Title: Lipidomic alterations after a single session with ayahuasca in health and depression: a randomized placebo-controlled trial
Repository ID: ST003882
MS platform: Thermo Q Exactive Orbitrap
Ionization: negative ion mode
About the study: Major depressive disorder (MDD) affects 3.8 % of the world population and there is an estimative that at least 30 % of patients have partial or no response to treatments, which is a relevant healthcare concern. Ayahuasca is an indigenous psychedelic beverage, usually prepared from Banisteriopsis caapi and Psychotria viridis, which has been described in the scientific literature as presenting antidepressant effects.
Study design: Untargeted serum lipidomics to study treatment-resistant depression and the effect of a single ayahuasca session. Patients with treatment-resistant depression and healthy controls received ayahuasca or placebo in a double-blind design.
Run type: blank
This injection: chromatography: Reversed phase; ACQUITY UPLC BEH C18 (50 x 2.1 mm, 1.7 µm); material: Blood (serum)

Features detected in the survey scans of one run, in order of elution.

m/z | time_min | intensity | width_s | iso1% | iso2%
289.1294 | 0.06 | 9.0e4 | 12 | - | -
253.1446 | 0.06 | 6.7e4 | 7 | - | -
194.9554 | 0.06 | 5.2e4 | 4 | - | -
255.0879 | 0.07 | 7.5e4 | 9 | - | -
378.9405 | 0.07 | 5.9e4 | 5 | - | -
174.9924 | 0.09 | 6.6e4 | 4 | - | -
364.9855 | 0.10 | 8.4e4 | 4 | - | -
126.9957 | 0.10 | 6.5e4 | 7 | - | -
297.2800 | 0.12 | 1.0e5 | 8 | - | -
132.9543 | 0.12 | 8.5e4 | 11 | - | -
294.1791 | 0.12 | 7.8e4 | 7 | - | -
195.9059 | 0.12 | 7.7e4 | 12 | - | -
257.1761 | 0.13 | 6.3e4 | 10 | - | -
395.0605 | 0.13 | 5.9e4 | 7 | - | -
202.0263 | 0.14 | 8.5e4 | 9 | - | -
648.7914 | 0.14 | 6.6e4 | 6 | - | -
389.1815 | 0.14 | 6.1e4 | 4 | - | -
426.8796 | 0.15 | 3.4e5 | 8 | - | -
174.9374 | 0.15 | 1.5e5 | 4 | - | -
346.9231 | 0.15 | 1.3e5 | 7 | - | -
234.9136 | 0.15 | 1.1e5 | 16 | - | -
504.8571 | 0.15 | 1.1e5 | 9 | - | -
465.4308 | 0.15 | 1.0e5 | 4 | - | -
486.1360 | 0.15 | 7.8e4 | 9 | - | -
500.1516 | 0.15 | 7.2e4 | 6 | - | -
183.0049 | 0.15 | 7.2e4 | 7 | - | -
215.1650 | 0.15 | 6.8e4 | 14 | - | -
359.0842 | 0.15 | 5.7e4 | 9 | - | -
340.9305 | 0.17 | 2.2e5 | 6 | - | -
163.0248 | 0.17 | 1.6e5 | 7 | - | -
216.9093 | 0.17 | 1.6e5 | 6 | - | -
418.9077 | 0.17 | 9.6e4 | 6 | - | -
532.8882 | 0.17 | 9.3e4 | 9 | - | -
579.5361 | 0.17 | 7.8e4 | 4 | - | -
184.0977 | 0.17 | 7.2e4 | 7 | - | -
330.9017 | 0.17 | 7.1e4 | 4 | - | -
185.0455 | 0.17 | 6.5e4 | 8 | - | -
347.1713 | 0.17 | 6.2e4 | 6 | - | -
549.0956 | 0.17 | 5.8e4 | 4 | - | -
191.0197 | 0.18 | 2.2e5 | 9 | - | -
182.9967 | 0.18 | 1.0e5 | 10 | - | -
262.9533 | 0.18 | 9.8e4 | 7 | - | -
280.2363 | 0.18 | 7.5e4 | 6 | - | -
203.0193 | 0.18 | 7.1e4 | 8 | - | -
213.1133 | 0.18 | 6.8e4 | 16 | - | -
427.0505 | 0.19 | 1.1e5 | 11 | - | -
200.9864 | 0.19 | 7.5e4 | 15 | - | -
235.0458 | 0.19 | 6.7e4 | 12 | - | -
172.1061 | 0.20 | 7.1e4 | 4 | - | -
154.9187 | 0.20 | 6.5e4 | 9 | - | -
299.1864 | 0.20 | 5.6e4 | 4 | - | -
334.8635 | 0.21 | 1.2e5 | 12 | - | -
301.1294 | 0.21 | 7.1e4 | 4 | - | -
113.0245 | 0.21 | 6.6e4 | 9 | - | -
169.0507 | 0.21 | 6.4e4 | 13 | - | -
261.1344 | 0.21 | 5.2e4 | 3 | - | -
286.8954 | 0.22 | 1.4e5 | 15 | - | -
250.9353 | 0.22 | 1.0e5 | 9 | - | -
141.0549 | 0.22 | 7.0e4 | 8 | - | -
125.9000 | 0.24 | 2.2e5 | 10 | - | -
209.0157 | 0.24 | 8.8e4 | 14 | - | -
412.8404 | 0.24 | 7.1e4 | 11 | - | -
211.9372 | 0.24 | 5.7e4 | 5 | - | -
221.8005 | 0.25 | 1.1e5 | 31 | - | -
147.9465 | 0.25 | 1.1e5 | 16 | - | -
350.8500 | 0.25 | 1.0e5 | 25 | - | -
127.8973 | 0.25 | 1.0e5 | 22 | - | -
175.9541 | 0.25 | 7.5e4 | 19 | - | -
208.9449 | 0.26 | 1.7e5 | 9 | - | -
214.8327 | 0.26 | 1.4e5 | 20 | - | -
286.9250 | 0.26 | 1.2e5 | 10 | - | -
311.2955 | 0.26 | 1.0e5 | 14 | - | -
312.7311 | 0.26 | 1.0e5 | 14 | - | -
219.0874 | 0.26 | 6.6e4 | 6 | - | -
333.1555 | 0.26 | 6.5e4 | 17 | - | -
212.8348 | 0.27 | 1.2e5 | 20 | - | -
116.9345 | 0.27 | 1.0e5 | 12 | - | -
364.9853 | 0.27 | 7.6e4 | 12 | - | -
153.0921 | 0.27 | 7.5e4 | 9 | - | -
259.1551 | 0.27 | 7.3e4 | 4 | - | -
208.8525 | 0.27 | 5.4e4 | 9 | - | -
522.8407 | 0.29 | 3.2e5 | 16 | - | -
600.8182 | 0.29 | 9.3e4 | 19 | - | -
410.8170 | 0.29 | 8.4e4 | 23 | - | -
125.9002 | 0.30 | 2.4e5 | 8 | - | -
502.8336 | 0.30 | 1.7e5 | 13 | 40 | -
286.9287 | 0.30 | 1.3e5 | 10 | - | -
503.0305 | 0.30 | 1.2e5 | 7 | - | -
490.9576 | 0.30 | 8.7e4 | 10 | - | -
117.0194 | 0.30 | 8.0e4 | 39 | - | -
226.1451 | 0.30 | 6.2e4 | 7 | - | -
563.9974 | 0.30 | 5.1e4 | 4 | - | -
253.1445 | 0.31 | 6.8e4 | 14 | - | -
353.8569 | 0.32 | 8.3e4 | 16 | - | -
564.9939 | 0.32 | 8.2e4 | 8 | - | -
388.8794 | 0.32 | 7.5e4 | 20 | - | -
314.7288 | 0.32 | 6.5e4 | 12 | - | -
425.8559 | 0.33 | 1.5e5 | 19 | - | -
415.8705 | 0.33 | 9.0e4 | 17 | - | -
377.0035 | 0.33 | 7.8e4 | 4 | - | -
